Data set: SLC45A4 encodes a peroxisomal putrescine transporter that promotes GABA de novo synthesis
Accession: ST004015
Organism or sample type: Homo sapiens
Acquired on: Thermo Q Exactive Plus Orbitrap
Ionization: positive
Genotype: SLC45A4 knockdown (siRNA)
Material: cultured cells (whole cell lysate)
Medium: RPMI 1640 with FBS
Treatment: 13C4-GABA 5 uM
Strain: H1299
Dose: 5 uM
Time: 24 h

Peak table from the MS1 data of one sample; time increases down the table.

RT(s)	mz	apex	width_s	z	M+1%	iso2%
187	153.090	3.7e4	7	-	-	-
187	190.848	3.7e4	3	-	-	-
187	216.939	1.7e5	6	-	-	-
187	198.965	6.5e4	6	-	-	-
187	328.836	5.0e4	3	-	-	-
187	200.962	4.9e4	6	-	-	-
187	167.106	4.6e4	220	-	-	-
187	308.865	4.3e4	5	-	-	-
187	218.936	3.5e4	4	-	-	-
187	358.200	3.4e4	48	-	-	-
187	95.086	3.1e4	3	-	-	-
187	127.073	3.1e4	7	-	-	-
187	290.928	2.6e5	4	1	23	64
187	268.881	9.7e4	4	-	-	-
187	326.839	9.5e4	4	-	-	-
187	274.951	8.1e4	4	-	-	-
187	307.911	7.6e4	4	-	-	-
187	324.842	7.4e4	3	-	-	-
187	310.862	6.6e4	4	-	-	-
187	293.930	6.1e4	5	-	-	-
187	276.195	3.2e4	6	-	-	-
188	266.884	1.1e5	4	-	-	-
188	309.907	6.8e4	4	-	-	-
188	192.069	4.9e4	2	-	-	-
188	305.907	4.6e4	5	-	-	-
188	250.906	4.5e4	6	-	-	-
188	270.878	3.9e4	3	-	-	-
188	312.859	3.5e4	4	-	-	-
188	303.909	3.5e4	5	-	-	-
188	174.957	3.2e4	33	-	-	-
188	252.903	5.7e4	5	-	-	-
188	247.092	4.0e4	7	-	-	-
190	157.987	5.6e4	37	-	-	-
191	174.994	1.7e5	34	-	-	-
191	117.955	6.3e4	36	-	-	-
191	170.993	3.5e4	28	-	-	-
193	246.169	1.9e5	18	1	13	-
194	186.971	7.2e4	34	-	-	-
194	122.547	3.2e4	31	-	-	-
194	121.148	5.5e4	10	-	-	-
195	336.052	7.7e4	15	-	-	-
195	342.044	5.7e4	16	-	-	-
195	111.039	3.3e4	31	-	-	-
195	391.053	3.3e4	15	-	-	-
195	551.061	3.2e4	15	-	-	-
196	340.047	1.2e5	17	-	-	-
196	188.968	4.7e4	35	-	-	-
196	177.043	4.6e4	19	-	-	-
196	444.056	4.2e4	13	-	-	-
196	553.057	4.1e4	18	-	-	-
196	448.050	3.1e4	14	-	-	-
196	176.991	5.6e4	32	-	-	-
197	259.103	4.2e4	11	-	-	-
197	716.059	6.3e4	13	-	-	-
197	721.053	5.9e4	16	-	-	-
197	446.053	4.9e4	14	-	-	-
197	179.040	4.4e4	18	-	-	-
197	552.059	4.2e4	18	-	-	-
198	338.049	1.4e5	17	-	-	-
198	707.074	9.1e4	19	-	-	-
198	285.046	3.8e4	21	-	-	-
198	554.056	3.1e4	16	-	-	-
201	216.097	3.3e4	11	-	-	-
204	154.980	6.8e4	36	-	-	-
205	158.096	4.4e4	168	-	-	-
205	112.051	3.6e4	19	-	-	-
206	196.007	1.4e5	33	-	-	-
207	152.983	9.0e4	36	-	-	-
208	194.009	1.8e5	34	-	-	-
208	174.010	7.1e4	37	-	-	-
208	132.984	7.0e4	36	-	-	-
208	213.981	6.2e4	36	-	-	-
209	115.958	2.0e5	37	-	-	-
209	184.030	4.9e4	36	-	-	-
210	313.835	3.2e4	3	-	-	-
210	320.341	3.2e4	22	-	-	-
210	170.957	2.5e5	37	-	-	-
210	303.909	4.0e4	17	-	-	-
211	307.911	6.1e4	15	-	-	-
211	250.906	4.8e4	18	-	-	-
211	718.020	3.4e4	17	-	-	-
212	293.930	6.7e4	16	-	-	-
212	215.983	3.3e4	31	-	-	-
212	273.167	7.8e4	42	-	-	-
212	252.903	5.5e4	18	-	-	-
213	268.881	1.0e5	14	-	-	-
213	305.906	5.0e4	17	-	-	-
213	172.955	4.6e4	36	-	-	-
213	291.933	6.2e4	18	-	-	-
213	312.859	4.0e4	16	-	-	-
213	198.965	7.2e4	21	-	-	-
214	310.862	6.9e4	14	-	-	-
214	309.907	6.2e4	14	-	-	-
214	308.865	4.8e4	12	-	-	-
214	200.962	5.5e4	20	-	-	-
214	270.878	3.4e4	16	-	-	-
214	266.884	1.2e5	14	-	-	-
214	324.842	6.5e4	13	-	-	-
214	328.836	5.8e4	12	-	-	-
214	152.057	4.8e4	6	-	-	-
215	170.117	6.9e4	149	-	-	-
215	276.948	6.4e4	16	-	-	-
215	326.839	1.0e5	12	-	-	-
215	419.808	4.3e4	11	-	-	-
215	165.091	4.1e4	190	-	-	-
215	252.144	3.2e4	58	-	-	-
215	226.180	2.3e5	118	1	17	-
215	292.925	1.9e5	15	-	-	-
215	244.190	1.5e5	111	-	-	-
215	80.948	5.9e4	31	-	-	-
215	209.153	4.7e4	30	-	-	-
215	95.086	3.2e4	7	-	-	-
216	153.090	4.1e4	21	-	-	-
216	155.106	4.0e4	126	-	-	-
216	348.887	3.9e4	13	-	-	-
216	276.195	3.9e4	8	-	-	-
216	214.942	2.7e5	22	-	-	-
216	211.096	7.3e4	120	-	-	-
216	358.200	4.2e4	50	-	-	-
216	410.892	3.4e4	13	-	-	-
217	173.916	1.9e5	23	-	-	-
217	274.951	8.4e4	16	-	-	-
217	238.987	6.3e4	32	-	-	-
217	124.039	5.0e4	21	-	-	-
217	160.977	4.0e4	33	-	-	-
217	218.936	3.5e4	23	-	-	-
217	199.957	7.1e4	30	-	-	-
217	294.922	4.2e4	15	-	-	-
217	249.902	4.0e4	13	-	-	-
217	190.848	3.4e4	18	-	-	-
217	408.895	3.3e4	10	-	-	-
217	298.995	1.7e5	32	-	-	-
217	273.946	1.4e5	20	-	-	-
217	175.913	1.3e5	22	-	-	-
217	307.860	5.8e4	11	-	-	-
217	309.857	5.5e4	12	-	-	-
217	275.943	4.5e4	19	-	-	-
218	231.874	7.4e4	16	-	-	-
218	182.947	3.5e4	30	-	-	-
218	197.960	1.9e5	34	-	-	-
218	216.939	1.6e5	24	-	-	-
218	350.884	3.9e4	13	-	-	-
218	532.160	3.2e4	53	-	-	-
218	316.970	1.3e5	20	-	-	-
219	228.159	3.2e4	46	-	-	-
220	233.871	6.4e4	16	-	-	-
220	300.992	5.8e4	22	-	-	-
220	291.956	3.3e4	21	-	-	-
220	157.076	4.1e4	10	-	-	-
220	173.128	3.5e4	31	-	-	-
221	188.070	1.1e5	13	-	-	-
222	159.091	2.3e5	12	-	-	-
222	194.154	3.3e4	39	-	-	-
222	303.065	4.6e4	15	-	-	-
222	272.079	9.2e4	10	-	-	-
223	140.037	1.3e5	10	-	-	-
223	449.337	3.1e4	20	-	-	-
223	331.129	2.6e5	8	1	12	-
223	180.951	4.9e4	30	-	-	-
224	371.044	6.4e4	8	-	-	-
224	431.065	4.0e4	10	-	-	-
224	302.196	3.8e4	227	-	-	-
224	404.958	3.3e4	6	-	-	-
224	412.070	9.7e4	8	-	-	-
224	444.379	6.7e4	31	-	-	-
224	401.206	6.0e4	31	-	-	-
224	316.126	3.2e4	3	-	-	-
225	318.133	7.8e4	8	-	-	-
225	333.902	4.5e4	20	-	-	-
226	272.962	6.7e4	23	-	-	-
226	331.905	6.9e4	20	-	-	-
226	331.002	3.2e4	9	-	-	-
227	281.165	5.6e4	265	-	-	-
227	185.164	4.6e4	13	-	-	-
229	256.984	8.1e4	22	-	-	-
229	316.952	5.3e4	19	-	-	-
229	258.982	3.6e4	22	-	-	-
230	141.998	4.5e4	37	-	-	-
230	223.173	3.7e4	236	-	-	-
230	300.974	3.4e4	17	-	-	-
231	168.052	5.4e4	38	-	-	-
231	176.996	3.7e4	27	-	-	-
232	87.092	5.8e4	36	-	-	-
232	222.112	3.5e4	10	-	-	-
232	104.993	2.0e5	28	-	-	-
232	173.078	2.0e5	35	-	-	-
232	355.949	4.8e4	29	-	-	-
232	142.006	3.2e4	23	-	-	-
233	205.993	9.2e4	31	-	-	-
233	111.039	3.4e4	14	-	-	-
233	75.100	3.2e4	6	-	-	-
234	340.021	6.2e4	33	-	-	-
234	142.976	3.3e4	26	-	-	-
234	207.078	4.2e4	43	-	-	-
234	367.237	3.4e4	144	-	-	-
234	363.227	3.3e4	30	-	-	-
234	286.036	3.2e4	11	-	-	-
235	201.026	1.8e5	44	-	-	-
235	139.988	6.2e4	33	-	-	-
235	186.043	5.0e4	38	-	-	-
235	314.923	3.8e4	26	-	-	-
235	226.073	3.5e4	24	-	-	-
235	264.054	1.3e5	13	-	-	-
235	159.970	3.8e4	30	-	-	-
235	176.023	3.3e4	9	-	-	-
235	204.016	6.6e4	40	-	-	-
235	116.986	4.2e4	35	-	-	-
236	158.996	1.2e5	40	-	-	-
236	163.968	9.0e4	27	-	-	-
236	301.983	4.1e4	35	-	-	-
236	186.024	3.8e4	46	-	-	-
236	431.935	3.3e4	6	-	-	-
236	167.089	2.2e5	15	-	-	-
236	118.065	5.2e4	134	-	-	-
236	167.964	4.0e4	19	-	-	-
236	414.953	3.4e4	29	-	-	-
236	282.013	1.4e5	38	-	-	-
237	203.995	2.1e5	30	-	-	-
237	207.993	4.3e4	27	-	-	-
237	215.125	1.5e5	41	-	-	-
237	175.001	8.4e4	31	-	-	-
237	157.974	8.8e4	30	-	-	-
238	299.970	1.4e5	35	-	-	-
238	158.972	4.1e4	31	-	-	-
238	323.039	2.4e5	40	-	-	-
238	208.990	2.0e5	29	-	-	-
238	143.995	1.5e5	43	-	-	-
238	142.035	1.2e5	46	-	-	-
238	256.964	1.1e5	34	-	-	-
238	223.008	9.4e4	26	-	-	-
238	121.084	4.8e4	14	-	-	-
238	199.135	1.8e5	14	-	-	-
238	281.029	1.4e5	34	-	-	-
238	165.965	4.6e4	30	-	-	-
238	126.022	4.3e4	40	-	-	-
238	238.937	3.7e4	38	-	-	-
239	338.967	1.9e5	40	-	-	-
239	162.969	4.5e4	31	-	-	-
239	125.025	4.0e4	43	-	-	-
239	325.037	3.7e4	34	-	-	-
239	301.949	3.7e4	37	-	-	-
239	283.026	3.1e4	3	-	-	-
239	206.027	1.5e5	23	-	-	-
239	112.979	6.6e4	42	-	-	-
239	356.990	3.4e4	9	-	-	-
240	379.993	1.0e5	38	-	-	-
240	364.016	5.0e4	38	-	-	-
240	193.002	3.7e4	51	-	-	-
240	340.996	1.4e5	27	-	-	-
240	455.980	8.6e4	27	-	-	-
240	260.044	7.4e4	38	-	-	-
240	208.075	6.3e4	39	-	-	-
240	341.991	6.0e4	28	-	-	-
240	316.001	4.3e4	27	-	-	-
240	197.008	3.6e4	33	-	-	-
240	339.971	3.3e4	40	-	-	-
240	202.013	3.1e4	22	-	-	-
240	242.052	2.0e5	41	-	-	-
240	297.007	1.7e5	25	-	-	-
240	255.980	1.6e5	43	-	-	-
240	325.019	6.0e4	26	-	-	-
240	358.012	5.4e4	32	-	-	-
240	324.042	4.9e4	37	-	-	-
240	420.278	3.4e4	27	-	-	-
241	440.002	7.3e4	20	-	-	-
241	298.986	3.9e4	28	-	-	-
241	168.025	3.7e4	29	-	-	-
241	227.069	6.0e4	35	-	-	-
241	169.105	3.9e4	12	-	-	-
242	189.018	5.7e4	37	-	-	-
242	105.043	3.4e4	21	-	-	-
243	103.062	1.6e5	19	-	-	-
243	342.976	4.7e4	40	-	-	-
244	213.970	5.7e4	25	-	-	-
244	197.992	3.6e4	38	-	-	-
245	115.087	6.6e4	11	-	-	-
246	322.006	3.4e4	34	-	-	-
247	382.968	5.3e4	31	-	-	-
249	222.112	3.5e4	79	-	-	-
249	322.990	5.0e4	40	-	-	-
250	233.078	9.2e4	99	-	-	-
250	496.956	5.1e4	32	-	-	-
250	420.970	4.3e4	35	-	-	-
254	86.061	5.9e4	242	-	-	-
254	313.835	5.0e4	38	-	-	-
254	87.100	4.3e4	11	-	-	-
255	244.092	1.6e5	9	-	-	-
255	88.051	1.0e5	5	-	-	-
255	112.051	8.4e4	10	-	-	-
256	271.096	1.1e5	13	-	-	-
256	410.040	4.6e4	13	-	-	-
256	369.064	3.7e4	12	-	-	-
257	255.119	5.0e4	15	-	-	-
257	293.078	7.7e4	13	-	-	-
258	365.135	1.1e5	45	-	-	-
259	337.104	1.2e5	72	-	-	-
259	322.185	1.0e5	70	-	-	-
259	121.124	6.7e4	6	-	-	-
260	419.275	1.6e5	11	1	24	-
260	313.333	1.2e5	36	-	-	-
261	335.181	3.3e4	9	-	-	-
261	180.159	3.8e4	220	-	-	-
264	299.110	9.2e4	39	-	-	-
264	320.341	5.1e4	31	-	-	-
264	296.206	3.5e4	198	-	-	-
264	129.102	1.4e5	16	-	-	-
264	247.004	5.4e4	39	-	-	-
265	239.089	4.7e4	64	-	-	-
266	301.141	3.9e4	31	-	-	-
267	102.128	1.6e5	137	-	-	-
267	324.952	4.2e4	10	-	-	-
267	238.165	3.7e4	145	-	-	-
267	90.092	1.6e5	34	-	-	-
267	157.083	6.5e4	73	-	-	-
267	252.180	5.3e4	90	-	-	-
267	306.263	3.9e4	179	-	-	-
267	249.206	3.4e4	86	-	-	-
268	157.133	5.2e4	92	-	-	-
268	283.975	4.2e4	15	-	-	-
268	128.107	4.8e4	227	-	-	-
268	208.039	3.7e4	31	-	-	-
268	325.002	3.5e4	16	-	-	-
269	207.989	8.0e4	14	-	-	-
269	248.965	3.9e4	12	-	-	-
269	89.071	1.7e5	139	-	-	-
269	284.098	1.1e5	13	-	-	-
269	191.164	5.1e4	39	-	-	-
270	142.123	6.5e4	55	-	-	-
270	151.035	3.4e4	19	-	-	-
270	353.000	6.4e4	13	-	-	-
270	142.086	3.9e4	83	-	-	-
271	217.107	2.0e5	97	-	-	-
271	125.986	8.0e4	27	-	-	-
272	292.992	7.3e4	9	-	-	-
272	329.980	6.3e4	10	-	-	-
272	236.038	6.1e4	8	-	-	-
272	195.011	5.4e4	8	-	-	-
272	311.039	3.7e4	10	-	-	-
273	398.988	8.2e4	7	-	-	-
273	128.057	7.8e4	9	-	-	-
273	369.028	5.6e4	8	-	-	-
273	371.007	4.7e4	9	-	-	-
273	252.015	1.6e5	8	-	-	-
273	383.011	4.9e4	7	-	-	-
273	210.989	3.9e4	7	-	-	-
273	358.012	3.5e4	8	-	-	-
274	327.017	3.4e4	11	-	-	-
274	328.001	1.2e5	10	-	-	-
274	285.991	5.8e4	10	-	-	-
274	245.095	3.5e4	6	-	-	-
276	368.978	1.2e5	12	-	-	-
276	111.056	3.4e4	129	-	-	-
276	184.133	3.7e4	128	-	-	-
277	196.118	3.9e4	212	-	-	-
279	211.039	4.3e4	8	-	-	-
279	232.169	4.9e4	218	-	-	-
279	144.077	3.3e4	73	-	-	-
279	407.283	9.2e4	63	-	-	-
280	270.154	4.3e4	11	-	-	-
280	413.265	3.5e4	65	-	-	-
281	89.035	1.1e5	15	-	-	-
282	436.341	6.1e4	63	-	-	-
282	492.316	4.9e4	16	-	-	-
282	87.100	9.1e4	17	-	-	-
282	140.107	3.8e4	69	-	-	-
283	271.096	1.5e5	19	-	-	-
283	255.118	6.7e4	16	-	-	-
283	369.064	3.5e4	17	-	-	-
284	211.012	3.8e4	39	-	-	-
284	80.050	3.5e4	115	-	-	-
284	296.053	3.2e4	11	-	-	-
285	293.078	7.9e4	16	-	-	-
285	431.384	7.1e4	64	-	-	-
285	410.041	3.7e4	16	-	-	-
285	172.133	4.9e4	113	-	-	-
286	230.070	5.0e4	16	-	-	-
286	416.373	4.5e4	67	-	-	-
286	203.223	3.8e4	60	-	-	-
287	134.106	3.2e4	13	-	-	-
287	299.091	4.1e4	8	-	-	-
287	202.144	3.3e4	106	-	-	-
288	242.099	1.1e5	7	-	-	-
288	166.122	1.1e5	10	-	-	-
290	209.102	6.0e4	10	-	-	-
290	254.159	3.8e4	23	-	-	-
290	231.083	4.1e4	9	-	-	-
291	158.117	5.3e4	36	-	-	-
291	177.007	3.2e4	28	-	-	-
291	226.128	3.6e4	10	-	-	-
292	282.191	3.2e4	55	-	-	-
293	274.273	3.2e4	102	-	-	-
294	226.047	3.5e4	29	-	-	-
295	165.125	6.9e4	8	-	-	-
295	164.119	3.3e4	6	-	-	-
296	389.215	3.2e4	63	-	-	-
296	218.138	2.2e5	11	-	-	-
296	172.097	6.3e4	165	-	-	-
297	156.102	5.5e4	226	-	-	-
297	186.112	4.5e4	226	-	-	-
298	248.026	4.5e4	18	-	-	-
